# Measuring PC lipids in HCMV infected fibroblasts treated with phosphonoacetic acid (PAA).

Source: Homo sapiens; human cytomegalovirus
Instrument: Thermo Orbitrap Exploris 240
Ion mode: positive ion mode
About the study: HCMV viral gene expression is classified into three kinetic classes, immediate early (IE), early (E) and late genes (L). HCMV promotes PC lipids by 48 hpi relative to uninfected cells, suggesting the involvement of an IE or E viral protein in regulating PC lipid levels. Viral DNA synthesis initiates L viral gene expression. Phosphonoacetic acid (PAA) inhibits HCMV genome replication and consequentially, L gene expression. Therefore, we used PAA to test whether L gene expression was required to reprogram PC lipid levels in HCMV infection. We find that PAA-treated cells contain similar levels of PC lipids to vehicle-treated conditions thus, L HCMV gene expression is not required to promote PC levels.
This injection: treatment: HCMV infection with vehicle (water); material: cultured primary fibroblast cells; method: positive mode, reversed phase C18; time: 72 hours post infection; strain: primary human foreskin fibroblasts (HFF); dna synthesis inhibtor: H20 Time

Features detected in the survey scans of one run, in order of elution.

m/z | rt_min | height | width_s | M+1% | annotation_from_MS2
347.0644 | 2.05 | 9.1e5 | 28 | 14 |
273.0910 | 2.50 | 1.1e6 | 37 | 19 |
502.2927 | 4.24 | 1.1e6 | 24 | 29 |
315.1743 | 4.46 | 1.4e6 | 15 | - | C23H23O+
496.3396 | 4.62 | 6.9e6 | 15 | 26 | LPC 16:0, C24H50NO7P [M+H]+
480.3084 | 4.65 | 1.8e6 | 17 | 24 | LPE 18:1, C23H46NO7P [M+H]+
522.3552 | 4.69 | 6.4e6 | 19 | 27 | LPC 18:1, C26H52NO7P [M+H]+
256.2634 | 5.02 | 1.5e7 | 45 | 18 | C16H34NO+
482.3240 | 5.14 | 1.9e6 | 8 | 30 |
524.3709 | 5.17 | 4.8e6 | 9 | 29 | LPC 18:0, C26H54NO7P [M+H]+
353.2662 | 5.17 | 1.0e6 | 8 | 28 |
282.2791 | 5.22 | 5.7e6 | 8 | 17 |
450.4151 | 5.33 | 1.2e6 | 6 | 26 |
492.4620 | 5.33 | 1.1e6 | 7 | 27 |
413.3237 | 5.34 | 8.2e6 | 6 | 24 |
391.3418 | 5.34 | 1.8e6 | 6 | 28 |
439.3393 | 5.44 | 1.3e6 | 6 | 28 |
311.0981 | 5.47 | 1.1e6 | 6 | - |
237.0793 | 5.52 | 8.4e5 | 6 | - |
339.2869 | 5.54 | 5.8e6 | 6 | 22 |
317.3049 | 5.54 | 1.2e6 | 6 | 23 | C19H41O3+
729.5638 | 5.55 | 1.0e6 | 7 | 42 |
284.2947 | 5.60 | 1.6e7 | 38 | 21 |
365.3026 | 5.62 | 3.1e6 | 5 | 25 |
381.2976 | 5.63 | 4.1e6 | 6 | 22 |
755.5792 | 5.63 | 1.4e6 | 6 | 59 |
343.3207 | 5.63 | 1.0e6 | 5 | - |
771.5744 | 5.65 | 1.8e6 | 6 | 49 |
341.3050 | 5.65 | 1.7e6 | 6 | 26 | C21H41O3+
359.3157 | 5.65 | 1.3e6 | 6 | - | C21H43O4+
413.2661 | 5.71 | 2.5e7 | 35 | - |
430.2433 | 5.71 | 1.8e6 | 33 | - |
441.3547 | 5.78 | 1.1e6 | 4 | - |
466.3798 | 5.83 | 1.5e6 | 31 | - |
805.5496 | 5.84 | 4.5e6 | 26 | 20 |
820.5206 | 5.84 | 1.2e6 | 26 | - |
436.3252 | 5.84 | 1.1e6 | 29 | - |
478.3889 | 5.86 | 4.9e7 | 33 | - |
803.5430 | 5.86 | 2.3e7 | 27 | - |
280.1623 | 5.87 | 1.5e6 | 30 | - |
494.4111 | 5.89 | 4.1e6 | 32 | - |
480.3955 | 5.91 | 2.8e6 | 31 | - |
415.2724 | 5.91 | 9.8e5 | 34 | - |
312.3260 | 5.91 | 8.6e5 | 16 | - |
451.3611 | 5.94 | 1.1e7 | 34 | - |
371.3155 | 5.94 | 3.3e6 | 16 | 31 | Di(2-ethylhexyl) adipate, C22H42O4 [M+H]+
430.3891 | 5.94 | 9.4e5 | 10 | - |
492.4045 | 5.95 | 6.2e7 | 35 | - | C30H54NO4+
464.3732 | 5.95 | 2.5e7 | 34 | 33 | C28H50NO4+
798.5877 | 5.95 | 7.4e6 | 26 | 53 |
429.2401 | 5.95 | 7.0e6 | 31 | - |
367.3182 | 5.95 | 1.7e6 | 5 | - |
757.5949 | 5.95 | 1.6e6 | 4 | 45 |
414.2695 | 5.97 | 6.8e6 | 35 | - |
571.3966 | 5.97 | 1.3e6 | 4 | 46 |
961.6738 | 5.97 | 1.0e6 | 5 | 56 |
1175.7015 | 5.99 | 1.8e6 | 4 | 77 |
391.2843 | 6.00 | 1.5e8 | 30 | 27 |
450.3577 | 6.00 | 3.9e7 | 34 | - | C27H48NO4+
493.4079 | 6.00 | 2.0e7 | 34 | - |
804.5464 | 6.00 | 1.2e7 | 27 | - |
279.1590 | 6.00 | 9.0e6 | 30 | - |
435.3216 | 6.00 | 3.8e6 | 30 | - |
1153.7193 | 6.00 | 3.7e6 | 5 | 62 |
819.5169 | 6.00 | 2.5e6 | 27 | - |
452.3641 | 6.00 | 2.0e6 | 31 | - |
261.1485 | 6.00 | 1.6e6 | 27 | 23 |
800.5944 | 6.00 | 1.3e6 | 24 | - |
479.3923 | 6.02 | 1.5e7 | 33 | - |
506.3839 | 6.02 | 1.6e6 | 33 | 37 |
590.4331 | 6.03 | 1.9e6 | 17 | 36 |
576.4174 | 6.05 | 1.5e6 | 16 | 42 |
489.3127 | 6.05 | 1.3e6 | 17 | 37 | C29H46O4P+
338.3417 | 6.07 | 9.0e6 | 18 | 22 | C22H43NO [M+H]+
776.5799 | 6.13 | 1.9e6 | 7 | 47 |
366.3730 | 6.19 | 4.4e6 | 17 | 32 |
1249.7393 | 6.21 | 1.3e6 | 5 | 73 |
1227.7569 | 6.21 | 1.1e6 | 5 | 62 |
676.4911 | 6.23 | 1.0e6 | 12 | - | C36H71NO8P+
838.5594 | 6.24 | 1.6e6 | 6 | 57 | C46H81NO10P+
843.5146 | 6.24 | 9.2e5 | 6 | 58 |
790.5592 | 6.27 | 9.8e5 | 9 | 38 |
852.5595 | 6.32 | 1.9e6 | 7 | 51 | PI 34:2, C43H79O13P [M+NH4]+
857.5147 | 6.32 | 1.4e6 | 7 | 48 | C43H79O13P [M+Na]+
575.5030 | 6.32 | 9.8e5 | 7 | 43 |
835.5333 | 6.34 | 8.5e5 | 7 | 39 | C43H79O13P [M+H]+
881.5147 | 6.35 | 9.2e5 | 6 | 46 |
1046.6595 | 6.37 | 7.9e6 | 4 | 57 |
1024.6775 | 6.37 | 7.5e6 | 4 | 55 |
876.5594 | 6.37 | 2.0e6 | 5 | 47 |
1062.6328 | 6.37 | 8.4e5 | 4 | 54 |
675.5434 | 6.39 | 1.0e7 | 8 | 42 | C37H75N2O6P [M+H]+
697.5255 | 6.39 | 1.2e6 | 7 | 50 | C37H75N2NaO6P+
771.5146 | 6.39 | 1.1e6 | 5 | 39 |
726.5023 | 6.39 | 1.1e6 | 12 | 52 |
766.5591 | 6.39 | 9.5e5 | 5 | 43 |
902.5750 | 6.43 | 4.6e6 | 6 | 51 | PI 38:5, C47H81O13P [M+NH4]+
907.5304 | 6.43 | 2.8e6 | 5 | 50 | C47H81O13P [M+Na]+
625.5188 | 6.43 | 1.2e6 | 5 | 42 |
929.5120 | 6.43 | 1.0e6 | 5 | 60 |
